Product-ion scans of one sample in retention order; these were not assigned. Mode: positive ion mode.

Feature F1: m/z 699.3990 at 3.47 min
No.,m/z,abundance
1,89.0605,59
2,133.0868,63
3,393.2159,22
4,437.2338,30
5,688.3873,58
6,688.8876,50
7,689.3978,20
8,696.3715,87
9,696.8718,100
10,697.3870,66

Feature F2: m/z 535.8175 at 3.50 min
No.,m/z,abundance
1,89.0605,100
2,133.0882,82
3,166.0900,42
4,177.1116,57
5,210.1199,39
6,254.1418,41
7,524.8281,30
8,527.3082,84
9,533.3382,28
10,535.8226,49

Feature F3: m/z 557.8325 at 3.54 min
No.,m/z,abundance
1,89.0600,51
2,133.0848,100
3,144.0766,18
4,177.1126,39
5,210.1151,18
6,221.1376,34
7,276.1594,16
8,549.3165,25
9,549.8190,22
10,557.8341,39

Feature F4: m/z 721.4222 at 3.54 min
No.,m/z,abundance
1,89.0584,70
2,133.0847,100
3,177.1100,74
4,327.2003,26
5,481.2622,22
6,710.3934,22
7,710.8966,24
8,718.3823,31
9,718.8966,65
10,719.4044,34

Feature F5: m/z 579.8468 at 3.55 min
No.,m/z,abundance
1,89.0588,55
2,133.0849,100
3,177.1117,23
4,193.0494,12
5,221.1378,14
6,571.3317,38
7,571.8328,25
8,572.3314,13
9,577.3305,15
10,579.8459,72

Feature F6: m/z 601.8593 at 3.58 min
No.,m/z,abundance
1,89.0592,50
2,133.0855,99
3,177.1097,93
4,188.1022,33
5,232.1293,26
6,591.3670,28
7,593.3430,80
8,593.8425,28
9,594.3398,32
10,601.8646,100

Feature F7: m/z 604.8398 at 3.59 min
No.,m/z,abundance
1,89.0591,22
2,133.0853,20
3,144.0768,11
4,177.1120,13
5,188.1022,6
6,593.3413,19
7,601.8608,36
8,602.3624,13
9,602.8633,10
10,604.8369,100

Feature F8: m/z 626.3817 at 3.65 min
No.,m/z,abundance
1,89.0592,58
2,133.0846,67
3,177.1127,47
4,199.1228,13
5,221.1387,17
6,243.1502,17
7,265.1622,17
8,623.0314,100
9,623.8751,10
10,624.0348,33

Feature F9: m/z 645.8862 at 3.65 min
No.,m/z,abundance
1,89.0594,68
2,133.0867,49
3,144.0742,13
4,177.1109,30
5,221.1395,14
6,637.3731,24
7,637.8724,23
8,643.4094,20
9,643.9150,13
10,645.8807,100

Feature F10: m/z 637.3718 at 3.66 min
No.,m/z,abundance
1,89.0583,100
2,133.0856,83
3,177.1115,67
4,188.0992,34
5,210.1148,42
6,221.1380,40
7,232.1299,30
8,633.8425,24
9,634.3610,20
10,637.3741,29

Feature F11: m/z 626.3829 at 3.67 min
No.,m/z,abundance
1,89.0594,13
2,133.0854,12
3,177.1097,16
4,199.1267,7
5,468.2547,11
6,541.0091,7
7,593.3373,14
8,622.0389,10
9,623.0302,100
10,624.0379,31

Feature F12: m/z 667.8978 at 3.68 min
No.,m/z,abundance
1,89.0592,53
2,133.0843,56
3,166.0881,18
4,177.1114,33
5,656.9091,26
6,659.3885,55
7,659.8907,22
8,665.4210,35
9,665.9258,35
10,667.8923,100

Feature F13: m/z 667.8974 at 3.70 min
No.,m/z,abundance
1,89.0602,83
2,131.0734,18
3,133.0842,100
4,146.0938,20
5,155.0988,31
6,177.1112,22
7,221.1379,40
8,657.4127,18
9,665.4158,26
10,667.8952,81

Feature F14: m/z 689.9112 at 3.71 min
No.,m/z,abundance
1,89.0596,41
2,133.0873,57
3,144.0792,22
4,177.1119,55
5,678.9165,18
6,681.3967,29
7,687.3655,15
8,687.4293,22
9,687.9352,52
10,689.9144,100

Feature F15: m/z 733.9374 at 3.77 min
No.,m/z,abundance
1,89.0603,100
2,133.0841,93
3,166.0883,29
4,177.1096,35
5,199.1231,42
6,402.1335,22
7,634.2916,24
8,731.4821,32
9,731.9674,43
10,733.9382,49

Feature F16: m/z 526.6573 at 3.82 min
No.,m/z,abundance
1,87.0429,21
2,89.0599,100
3,133.0855,96
4,144.0786,28
5,146.0939,29
6,155.1004,32
7,166.0889,31
8,177.1114,84
9,215.1255,22
10,221.1370,33

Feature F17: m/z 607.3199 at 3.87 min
No.,m/z,abundance
1,124.0744,9
2,180.1005,100
3,181.1067,10
4,215.1269,5
5,300.1501,6
6,303.1713,81
7,304.1774,9
8,317.1476,18
9,329.1820,20
10,482.2219,8

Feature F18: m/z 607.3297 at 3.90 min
No.,m/z,abundance
1,175.1003,2
2,180.1020,22
3,181.1084,4
4,215.1300,3
5,301.1541,2
6,303.1692,18
7,304.1731,3
8,319.1660,2
9,605.2865,2
10,607.3317,100

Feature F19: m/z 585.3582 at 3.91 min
No.,m/z,abundance
1,89.0606,81
2,102.0669,30
3,117.0905,24
4,133.0853,100
5,144.0771,30
6,177.1121,62
7,199.1270,28
8,215.1248,65
9,221.1365,46
10,265.1638,24

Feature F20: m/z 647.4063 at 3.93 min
No.,m/z,abundance
1,89.0595,17
2,133.0852,6
3,177.1106,6
4,215.1271,100
5,216.1311,17
6,259.1538,15
7,303.1800,19
8,629.3735,12
9,630.3823,7
10,647.4040,23

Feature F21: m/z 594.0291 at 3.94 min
No.,m/z,abundance
1,89.0587,20
2,124.0794,12
3,133.0849,30
4,177.1119,21
5,299.1759,100
6,300.1791,36
7,345.1779,14
8,470.2678,21
9,591.3203,45
10,592.3107,16

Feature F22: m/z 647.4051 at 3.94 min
No.,m/z,abundance
1,89.0609,26
2,133.0846,44
3,177.1125,13
4,215.1286,100
5,216.1344,22
6,259.1523,19
7,347.2044,9
8,611.3671,15
9,629.3770,11
10,647.4011,17

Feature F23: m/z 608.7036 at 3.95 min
No.,m/z,abundance
1,80.0552,10
2,89.0593,37
3,124.0793,24
4,133.0857,41
5,146.0923,20
6,177.1133,20
7,180.1012,100
8,181.1053,11
9,303.1701,88
10,304.1710,22

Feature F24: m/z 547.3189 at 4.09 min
No.,m/z,abundance
1,89.0601,19
2,133.0854,15
3,177.1122,9
4,199.1282,6
5,298.1654,24
6,299.1727,13
7,300.1800,6
8,422.2418,12
9,545.3179,10
10,547.3163,100

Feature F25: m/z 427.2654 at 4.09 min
No.,m/z,abundance
1,83.0871,5
2,117.0906,6
3,151.0710,5
4,207.1451,5
5,287.2137,4
6,305.1386,6
7,343.2328,5
8,365.1543,15
9,425.1788,49
10,427.2639,100

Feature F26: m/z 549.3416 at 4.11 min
No.,m/z,abundance
1,199.1306,16
2,298.1690,11
3,299.1744,61
4,300.1822,44
5,301.1843,17
6,422.2415,11
7,424.2560,13
8,425.2664,23
9,547.3150,99
10,549.3423,100

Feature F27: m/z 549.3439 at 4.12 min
No.,m/z,abundance
1,199.1320,10
2,271.1458,8
3,299.1740,46
4,300.1822,68
5,301.1862,21
6,424.2586,12
7,425.2667,12
8,426.2755,6
9,547.3199,21
10,549.3430,100

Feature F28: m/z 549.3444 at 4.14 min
No.,m/z,abundance
1,199.1313,14
2,225.1378,7
3,241.1692,6
4,299.1748,53
5,300.1820,65
6,301.1839,14
7,424.2611,12
8,425.2670,12
9,547.3285,7
10,549.3437,100

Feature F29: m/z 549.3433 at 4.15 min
No.,m/z,abundance
1,199.1306,6
2,227.1544,5
3,299.1747,58
4,300.1813,67
5,301.1865,13
6,424.2579,6
7,425.2635,12
8,426.2733,5
9,547.3260,8
10,549.3446,100

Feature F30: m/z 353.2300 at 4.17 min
No.,m/z,abundance
1,133.0998,8
2,179.0683,7
3,187.1479,7
4,196.1472,7
5,199.0825,10
6,267.1111,9
7,292.1262,7
8,309.1843,10
9,343.6750,9
10,353.2252,100

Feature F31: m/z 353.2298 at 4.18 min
No.,m/z,abundance
1,143.1100,8
2,147.0949,5
3,180.1013,5
4,205.0986,5
5,227.1955,6
6,231.0933,6
7,237.1479,6
8,335.2125,6
9,338.7493,6
10,353.2283,100

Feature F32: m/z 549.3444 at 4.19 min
No.,m/z,abundance
1,211.1210,4
2,227.1531,6
3,299.1743,56
4,300.1818,67
5,301.1881,18
6,424.2559,7
7,425.2674,10
8,426.2765,6
9,547.3348,7
10,549.3436,100

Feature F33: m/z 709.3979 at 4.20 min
No.,m/z,abundance
1,180.1021,16
2,229.1419,11
3,247.0631,14
4,377.2946,11
5,421.1845,10
6,496.2138,11
7,705.4608,11
8,706.4545,13
9,707.2834,17
10,709.4053,100

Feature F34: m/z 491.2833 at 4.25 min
No.,m/z,abundance
1,119.0867,4
2,161.1355,7
3,255.2058,6
4,273.2194,11
5,430.3314,27
6,431.3347,11
7,488.2695,4
8,489.2756,4
9,489.3101,4
10,491.2805,100

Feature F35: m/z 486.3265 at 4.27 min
No.,m/z,abundance
1,135.1142,7
2,143.1053,100
3,221.1331,7
4,273.2227,10
5,308.2401,7
6,346.1588,8
7,412.3140,9
8,430.3346,14
9,469.2966,23
10,486.3287,33

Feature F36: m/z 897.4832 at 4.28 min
No.,m/z,abundance
1,261.1282,18
2,303.1349,12
3,303.1723,13
4,452.2255,10
5,492.2459,14
6,577.2997,12
7,605.2897,10
8,617.3342,15
9,895.4774,18
10,897.4826,100

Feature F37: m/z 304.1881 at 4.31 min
No.,m/z,abundance
1,86.0967,17
2,112.0750,5
3,123.0431,14
4,166.0856,4
5,182.1530,6
6,201.0898,7
7,215.1145,6
8,243.1483,32
9,302.1749,12
10,304.1885,100

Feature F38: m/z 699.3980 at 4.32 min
No.,m/z,abundance
1,174.0891,15
2,192.1034,10
3,210.1125,10
4,264.1253,15
5,282.1332,23
6,347.1936,15
7,379.2177,13
8,389.2032,9
9,407.2151,100
10,408.2146,33

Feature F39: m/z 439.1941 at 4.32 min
No.,m/z,abundance
1,81.0716,8
2,93.0688,10
3,181.1169,8
4,199.1346,9
5,235.1281,9
6,319.1495,8
7,379.1673,17
8,423.2685,8
9,437.1760,15
10,439.1896,100

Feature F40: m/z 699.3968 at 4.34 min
No.,m/z,abundance
1,174.0915,8
2,210.1143,16
3,264.1224,14
4,280.1185,8
5,282.1336,23
6,283.1350,8
7,347.1943,13
8,379.2251,8
9,407.2167,100
10,408.2187,16

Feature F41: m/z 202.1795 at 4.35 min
No.,m/z,abundance
1,126.0582,6
2,142.1353,11
3,156.1709,6
4,159.9478,6
5,174.1833,74
6,177.9510,6
7,184.1709,12
8,185.1167,7
9,186.0613,8
10,202.1781,100

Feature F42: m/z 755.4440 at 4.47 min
No.,m/z,abundance
1,133.0873,14
2,143.0822,8
3,303.1693,16
4,318.1664,20
5,361.2893,11
6,392.3281,14
7,395.1623,9
8,532.7969,10
9,753.4005,10
10,755.4429,100

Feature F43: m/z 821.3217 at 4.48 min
No.,m/z,abundance
1,180.1018,17
2,215.0309,11
3,343.0675,11
4,379.2934,20
5,409.1808,14
6,443.2031,13
7,477.2436,15
8,530.2302,12
9,817.3471,13
10,821.3309,100

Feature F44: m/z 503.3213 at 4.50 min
No.,m/z,abundance
1,201.1271,20
2,238.1848,13
3,325.1834,13
4,372.1480,12
5,392.2123,12
6,444.2314,12
7,472.1974,13
8,501.2418,16
9,501.3277,21
10,503.3167,100

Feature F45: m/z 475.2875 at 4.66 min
No.,m/z,abundance
1,109.1021,8
2,127.1055,7
3,163.0765,7
4,221.1545,6
5,341.1861,6
6,429.2752,10
7,472.2912,10
8,473.2531,9
9,473.3076,6
10,475.2871,100

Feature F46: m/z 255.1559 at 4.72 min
No.,m/z,abundance
1,90.1012,10
2,93.0588,6
3,119.0869,5
4,121.0633,6
5,145.0479,5
6,151.1453,5
7,163.0550,5
8,193.0373,5
9,197.0577,6
10,255.1539,100

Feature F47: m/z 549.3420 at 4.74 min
No.,m/z,abundance
1,134.0953,19
2,180.1018,100
3,181.1035,10
4,215.1278,11
5,257.1609,36
6,258.1682,8
7,305.1886,17
8,306.1920,8
9,422.2457,15
10,547.3392,19

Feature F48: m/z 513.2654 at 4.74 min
No.,m/z,abundance
1,89.0614,9
2,117.0574,7
3,161.1318,8
4,410.2553,6
5,468.6804,7
6,493.3147,8
7,511.2328,9
8,511.2794,13
9,511.3312,6
10,513.2675,100

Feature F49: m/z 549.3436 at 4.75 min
No.,m/z,abundance
1,126.0906,6
2,134.0963,13
3,180.1009,100
4,255.1500,6
5,257.1636,42
6,258.1684,12
7,305.1847,23
8,422.2464,6
9,547.3356,10
10,549.3397,20

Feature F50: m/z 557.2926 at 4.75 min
No.,m/z,abundance
1,165.0921,6
2,245.1075,6
3,352.2232,5
4,429.2745,6
5,443.1906,5
6,483.2946,5
7,554.3340,7
8,555.2414,5
9,555.3127,11
10,557.2974,100

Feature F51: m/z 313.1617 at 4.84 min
No.,m/z,abundance
1,109.1023,7
2,183.1112,10
3,209.1152,8
4,250.1228,7
5,253.1507,6
6,255.1235,10
7,283.1036,5
8,293.2071,7
9,311.1699,8
10,313.1643,100

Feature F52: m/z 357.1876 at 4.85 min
No.,m/z,abundance
1,107.0896,4
2,135.1204,4
3,168.0885,3
4,185.1311,3
5,187.0574,4
6,198.1255,4
7,207.1358,4
8,277.2228,4
9,355.2505,7
10,357.1874,100

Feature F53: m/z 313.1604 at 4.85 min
No.,m/z,abundance
1,80.9496,8
2,125.0975,8
3,133.0989,8
4,135.1209,12
5,157.0405,10
6,257.1051,7
7,293.2107,10
8,294.2096,7
9,311.1858,15
10,313.1644,100

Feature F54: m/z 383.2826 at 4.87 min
No.,m/z,abundance
1,171.1372,100
2,172.1414,11
3,365.2517,15

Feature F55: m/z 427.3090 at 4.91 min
No.,m/z,abundance
1,171.1367,100
2,172.1411,14
3,409.2782,11

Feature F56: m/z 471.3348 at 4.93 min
No.,m/z,abundance
1,171.1372,100
2,172.1406,12
3,453.3054,17

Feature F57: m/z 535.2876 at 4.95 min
No.,m/z,abundance
1,118.9357,4
2,171.1444,4
3,251.1242,5
4,398.2319,4
5,431.2762,4
6,489.2590,4
7,532.3104,4
8,533.2961,66
9,533.3893,7
10,535.2883,100

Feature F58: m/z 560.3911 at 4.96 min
No.,m/z,abundance
1,89.0592,5
2,133.0862,6
3,171.1374,100
4,172.1408,13
5,541.3585,17
6,542.3654,5
7,558.3848,38

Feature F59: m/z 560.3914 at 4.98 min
No.,m/z,abundance
1,89.0593,4
2,133.0854,6
3,171.1374,100
4,172.1408,10
5,541.3566,19
6,542.3582,4
7,558.3846,38

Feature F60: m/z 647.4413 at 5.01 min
No.,m/z,abundance
1,89.0595,8
2,133.0856,8
3,171.1373,100
4,172.1399,10
5,629.4127,10
6,647.4429,14

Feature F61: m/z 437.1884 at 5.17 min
No.,m/z,abundance
1,131.0831,11
2,149.0716,10
3,276.9951,10
4,391.1375,21
5,405.1634,9
6,412.1131,10
7,414.1764,9
8,417.3079,9
9,430.1351,16
10,437.1942,100

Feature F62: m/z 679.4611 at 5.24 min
No.,m/z,abundance
1,107.0833,8
2,133.0838,12
3,305.1632,10
4,335.1605,9
5,358.1138,7
6,487.3604,8
7,506.3120,11
8,580.6974,7
9,677.2978,11
10,679.4585,100

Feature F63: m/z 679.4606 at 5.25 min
No.,m/z,abundance
1,157.1096,4
2,176.1180,4
3,199.1473,5
4,367.1901,4
5,369.1461,4
6,483.6874,5
7,670.3961,4
8,676.4472,7
9,677.4342,5
10,679.4625,100

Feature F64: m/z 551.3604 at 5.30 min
No.,m/z,abundance
1,136.1108,20
2,180.1009,100
3,181.1021,28
4,259.1797,90
5,260.1814,23
6,301.1797,9
7,305.1865,38
8,426.2766,17
9,549.3727,23
10,551.3568,34

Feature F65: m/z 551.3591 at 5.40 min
No.,m/z,abundance
1,136.1116,18
2,180.1015,100
3,181.1047,7
4,259.1787,50
5,260.1812,11
6,305.1867,22
7,306.1894,5
8,426.2740,11
9,548.3206,7
10,551.3654,6

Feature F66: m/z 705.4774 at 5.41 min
No.,m/z,abundance
1,175.1486,4
2,215.1774,4
3,247.1706,4
4,339.2650,6
5,355.2617,16
6,356.2673,6
7,357.2776,100
8,358.2806,21
9,373.2727,11
10,375.2865,8

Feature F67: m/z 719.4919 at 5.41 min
No.,m/z,abundance
1,215.1799,8
2,337.2548,5
3,355.2607,23
4,356.2645,5
5,357.2782,100
6,358.2811,20
7,359.2858,5
8,373.2728,12
9,375.2892,7
10,410.3267,7

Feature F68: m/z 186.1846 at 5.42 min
No.,m/z,abundance
1,112.0813,7
2,116.9738,5
3,186.1830,100

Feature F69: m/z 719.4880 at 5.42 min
No.,m/z,abundance
1,135.1161,11
2,225.1609,11
3,247.1669,11
4,285.1829,14
5,355.2632,26
6,357.2789,100
7,358.2801,33
8,373.2737,21
9,375.2864,13
10,410.3305,10

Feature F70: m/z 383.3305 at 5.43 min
No.,m/z,abundance
1,147.1120,11
2,161.1312,19
3,163.1487,18
4,205.1611,13
5,229.1921,16
6,257.2213,12
7,261.1563,10
8,263.1630,11
9,365.3199,22
10,383.3331,100

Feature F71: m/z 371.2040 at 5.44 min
No.,m/z,abundance
1,133.1133,6
2,147.1173,10
3,157.0993,9
4,213.1665,6
5,279.1946,7
6,309.2543,9
7,337.2492,7
8,351.3199,9
9,355.2668,9
10,371.2052,100

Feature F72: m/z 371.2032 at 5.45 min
No.,m/z,abundance
1,82.0644,8
2,163.1207,8
3,177.0512,8
4,253.2107,8
5,346.2079,11
6,347.2066,8
7,348.8150,9
8,355.2589,9
9,369.2114,13
10,371.2003,100

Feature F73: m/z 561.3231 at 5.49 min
No.,m/z,abundance
1,93.0707,17
2,155.1139,11
3,201.1607,20
4,224.1775,10
5,261.1838,21
6,439.2733,10
7,441.2516,14
8,501.2680,16
9,558.3521,11
10,561.3275,100

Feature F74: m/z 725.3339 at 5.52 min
No.,m/z,abundance
1,225.1610,17
2,408.1874,12
3,485.2457,11
4,546.2830,11
5,605.2949,13
6,665.3210,31
7,723.3174,22
8,723.3991,18
9,723.4542,11
10,725.3397,100

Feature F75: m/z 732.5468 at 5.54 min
No.,m/z,abundance
1,117.0943,54
2,147.0912,28
3,175.1294,59
4,233.1686,62
5,235.1516,28
6,303.1668,51
7,374.1862,29
8,439.2923,28
9,715.5188,43
10,732.5526,100

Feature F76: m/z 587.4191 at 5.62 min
No.,m/z,abundance
1,89.0588,4
2,199.1685,100
3,200.1719,13
4,569.3896,14
5,587.4191,10

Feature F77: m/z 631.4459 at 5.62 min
No.,m/z,abundance
1,89.0591,4
2,133.0851,6
3,199.1686,100
4,200.1722,13
5,613.4169,11
6,614.4200,5
7,631.4453,14

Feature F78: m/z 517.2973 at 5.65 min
No.,m/z,abundance
1,133.0859,3
2,137.1388,2
3,174.0825,3
4,180.0634,3
5,184.0704,4
6,346.9602,2
7,363.1602,4
8,459.2859,8
9,510.8133,2
10,517.2993,100

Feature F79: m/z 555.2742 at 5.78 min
No.,m/z,abundance
1,89.0570,12
2,124.0795,12
3,215.9007,13
4,277.2146,14
5,332.2037,12
6,495.2576,34
7,531.1819,13
8,535.4005,15
9,553.3337,33
10,555.2820,100

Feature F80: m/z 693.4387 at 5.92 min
No.,m/z,abundance
1,453.2625,10
2,455.2769,17
3,555.3256,11
4,577.3103,11
5,635.3361,14
6,637.3162,25
7,689.4439,12
8,690.4482,27
9,691.4661,24
10,693.4355,100

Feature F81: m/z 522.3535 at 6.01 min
No.,m/z,abundance
1,104.1056,37
2,147.1147,25
3,161.1311,24
4,184.0695,60
5,203.1767,52
6,403.2439,33
7,405.2162,22
8,463.2595,30
9,465.2509,32
10,522.3589,100

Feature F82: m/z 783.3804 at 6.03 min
No.,m/z,abundance
1,177.1104,14
2,541.3128,13
3,543.2896,13
4,601.3439,15
5,604.3123,13
6,721.3763,23
7,722.3669,13
8,723.3521,28
9,781.3971,71
10,783.3791,100

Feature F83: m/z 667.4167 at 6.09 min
No.,m/z,abundance
1,121.0626,32
2,133.0853,100
3,177.1115,40
4,178.1172,48
5,221.1380,51
6,232.1292,39
7,247.2043,39
8,665.4406,61
9,665.7505,62
10,667.4164,66

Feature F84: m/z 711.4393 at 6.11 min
No.,m/z,abundance
1,85.1032,21
2,89.0617,22
3,121.0659,24
4,133.0845,39
5,469.2566,23
6,649.3134,26
7,709.3454,100
8,709.4592,25
9,709.7827,41
10,711.4362,68

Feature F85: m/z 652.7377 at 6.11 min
No.,m/z,abundance
1,89.0594,68
2,133.0851,74
3,165.0899,30
4,177.1119,59
5,291.2318,43
6,407.1997,30
7,647.0571,26
8,650.7415,30
9,651.0842,36
10,652.7318,100

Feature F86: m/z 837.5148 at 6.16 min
No.,m/z,abundance
1,89.0588,12
2,133.0850,19
3,177.1117,9
4,227.2013,24
5,247.2051,9
6,291.2331,7
7,834.5830,10
8,835.0275,39
9,835.5250,42
10,837.5026,100

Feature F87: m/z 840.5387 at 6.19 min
No.,m/z,abundance
1,133.0849,1
2,227.1987,2
3,228.2025,2
4,639.3594,3
5,836.5828,1
6,837.5038,7
7,838.0027,4
8,838.5047,3
9,840.5385,100

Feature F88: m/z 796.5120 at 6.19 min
No.,m/z,abundance
1,227.2011,2
2,228.2037,2
3,595.3308,3
4,596.3354,1
5,792.5596,1
6,793.4753,8
7,793.9796,7
8,794.4788,4
9,794.9816,1
10,796.5122,100

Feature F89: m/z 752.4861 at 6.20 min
No.,m/z,abundance
1,133.0852,2
2,177.1123,2
3,227.1992,2
4,228.2027,2
5,551.3039,3
6,749.4512,6
7,749.9536,6
8,750.4553,2
9,752.4858,100

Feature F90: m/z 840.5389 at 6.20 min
No.,m/z,abundance
1,227.2004,4
2,228.2044,2
3,639.3577,3
4,836.5872,2
5,837.5028,3
6,838.0068,2
7,840.5381,100

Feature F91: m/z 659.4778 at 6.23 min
No.,m/z,abundance
1,89.0595,5
2,133.0854,7
3,227.2000,100
4,228.2034,17
5,641.4472,14
6,642.4509,5
7,659.4775,24

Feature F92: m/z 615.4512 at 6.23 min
No.,m/z,abundance
1,89.0597,6
2,133.0856,5
3,227.2000,100
4,228.2036,15
5,597.4212,11
6,615.4520,10

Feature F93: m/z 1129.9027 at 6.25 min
No.,m/z,abundance
1,149.1318,4
2,195.1371,5
3,249.1842,4
4,323.2723,6
5,341.2828,12
6,359.2937,100
7,360.2970,25
8,735.5921,5
9,753.6031,27
10,754.6070,14

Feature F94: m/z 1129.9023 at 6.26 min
No.,m/z,abundance
1,195.1376,5
2,249.1841,4
3,263.1989,4
4,323.2726,6
5,341.2833,13
6,359.2938,100
7,360.2971,27
8,735.5919,5
9,753.6033,27
10,754.6070,14

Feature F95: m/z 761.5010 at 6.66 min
No.,m/z,abundance
1,89.0610,5
2,227.1800,4
3,463.2548,5
4,465.2878,2
5,585.3437,2
6,645.3594,4
7,705.3884,2
8,731.4667,2
9,758.4946,3
10,761.5030,100

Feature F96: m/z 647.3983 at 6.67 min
No.,m/z,abundance
1,161.1307,2
2,227.1943,2
3,228.2034,2
4,325.2700,3
5,405.2896,2
6,525.3473,2
7,644.4419,3
8,645.3740,3
9,645.4120,6
10,647.3991,100

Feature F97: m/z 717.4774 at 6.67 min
No.,m/z,abundance
1,89.0588,4
2,145.9377,3
3,185.1286,3
4,307.2655,5
5,327.2698,2
6,355.2638,2
7,475.3104,3
8,601.3327,3
9,681.2733,2
10,717.4772,100

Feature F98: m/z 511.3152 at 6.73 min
No.,m/z,abundance
1,89.0600,12
2,133.0857,13
3,188.1003,6
4,227.2002,43
5,228.2035,5
6,255.2307,65
7,256.2356,14
8,473.3709,7
9,500.3252,4
10,511.3176,100

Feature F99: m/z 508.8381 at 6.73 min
No.,m/z,abundance
1,89.0597,14
2,109.0993,12
3,133.0845,7
4,177.1060,8
5,227.1998,51
6,255.2323,100
7,256.2349,15
8,387.2531,12
9,507.2858,12
10,508.8408,12

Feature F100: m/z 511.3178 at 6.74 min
No.,m/z,abundance
1,89.0608,6
2,133.0860,3
3,188.0975,3
4,227.2001,68
5,228.2006,8
6,254.1362,3
7,255.2305,44
8,256.2356,10
9,389.2662,4
10,511.3195,100

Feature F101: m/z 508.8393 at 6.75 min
No.,m/z,abundance
1,133.0843,7
2,177.1144,10
3,227.1985,97
4,228.2034,11
5,255.2315,100
6,256.2355,8
7,257.2391,8
8,491.3650,6
9,500.8334,7
10,507.2934,8

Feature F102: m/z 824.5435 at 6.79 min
No.,m/z,abundance
1,255.2305,3
2,256.2329,2
3,257.2375,1
4,595.3281,2
5,820.5877,2
6,824.5424,100

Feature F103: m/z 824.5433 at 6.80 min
No.,m/z,abundance
1,255.2307,3
2,256.2352,2
3,595.3288,3
4,820.5884,2
5,824.5431,100

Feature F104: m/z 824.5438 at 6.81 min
No.,m/z,abundance
1,255.2305,2
2,256.2363,3
3,257.2349,1
4,595.3337,3
5,820.5897,2
6,824.5434,100

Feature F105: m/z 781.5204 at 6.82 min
No.,m/z,abundance
1,779.5137,100
2,781.5204,10

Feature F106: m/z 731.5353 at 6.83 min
No.,m/z,abundance
1,89.0599,5
2,133.0853,6
3,255.2313,100
4,256.2349,18
5,713.5063,13
6,714.5083,5
7,731.5359,34

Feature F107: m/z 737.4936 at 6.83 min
No.,m/z,abundance
1,735.4873,100
2,737.4946,10

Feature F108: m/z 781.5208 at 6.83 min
No.,m/z,abundance
1,779.5137,100
2,781.5203,10

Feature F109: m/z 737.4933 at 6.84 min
No.,m/z,abundance
1,735.4879,100
2,737.4939,11

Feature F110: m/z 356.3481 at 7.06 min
No.,m/z,abundance
1,97.0994,13
2,175.1507,15
3,215.1890,10
4,303.3041,12
5,321.3149,16
6,331.3058,37
7,332.3043,14
8,338.3447,100
9,339.3363,18
10,354.3214,12

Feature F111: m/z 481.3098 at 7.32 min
No.,m/z,abundance
1,89.0599,16
2,133.0856,15
3,177.1091,11
4,221.1372,4
5,239.2330,3
6,283.2625,85
7,284.2659,20
8,481.3073,100

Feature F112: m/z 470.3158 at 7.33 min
No.,m/z,abundance
1,81.0671,13
2,85.1029,10
3,89.0578,17
4,109.0973,8
5,133.0866,7
6,175.1472,6
7,239.2369,18
8,283.2632,100
9,284.2665,20
10,449.3587,6

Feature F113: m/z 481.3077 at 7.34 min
No.,m/z,abundance
1,89.0577,4
2,133.0850,10
3,177.1141,6
4,239.2344,2
5,283.2617,51
6,284.2654,9
7,481.3069,100

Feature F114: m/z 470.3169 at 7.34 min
No.,m/z,abundance
1,89.0588,15
2,166.0908,5
3,210.1146,7
4,232.1287,4
5,239.2433,5
6,283.2256,6
7,283.2617,100
8,284.2652,19
9,307.2076,6
10,470.3121,5

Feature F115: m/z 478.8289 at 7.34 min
No.,m/z,abundance
1,89.0599,17
2,95.0838,4
3,133.0854,16
4,177.1102,8
5,210.1169,4
6,239.2377,12
7,283.2622,100
8,284.2642,19
9,351.1974,5

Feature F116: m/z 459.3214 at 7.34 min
No.,m/z,abundance
1,89.0591,18
2,133.0851,34
3,177.1095,11
4,239.2372,5
5,283.2619,100
6,284.2650,19

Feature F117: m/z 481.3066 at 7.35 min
No.,m/z,abundance
1,85.1005,2
2,89.0610,4
3,124.0783,2
4,133.0848,6
5,177.1147,1
6,283.2626,29
7,284.2652,8
8,285.2719,1
9,479.3346,2
10,481.3070,100

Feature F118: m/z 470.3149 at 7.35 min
No.,m/z,abundance
1,85.1000,7
2,89.0587,5
3,123.1132,5
4,133.0841,4
5,166.0907,5
6,188.1067,4
7,239.2393,6
8,283.2631,100
9,284.2645,16
10,470.3108,12

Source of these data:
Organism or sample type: Homo sapiens
MS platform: maXis impact HD
Material: stool (fecal swab)
Method: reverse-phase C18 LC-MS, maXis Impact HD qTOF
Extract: 90% ethanol-water
Data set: American Gut Phase 1 - Metabolomics
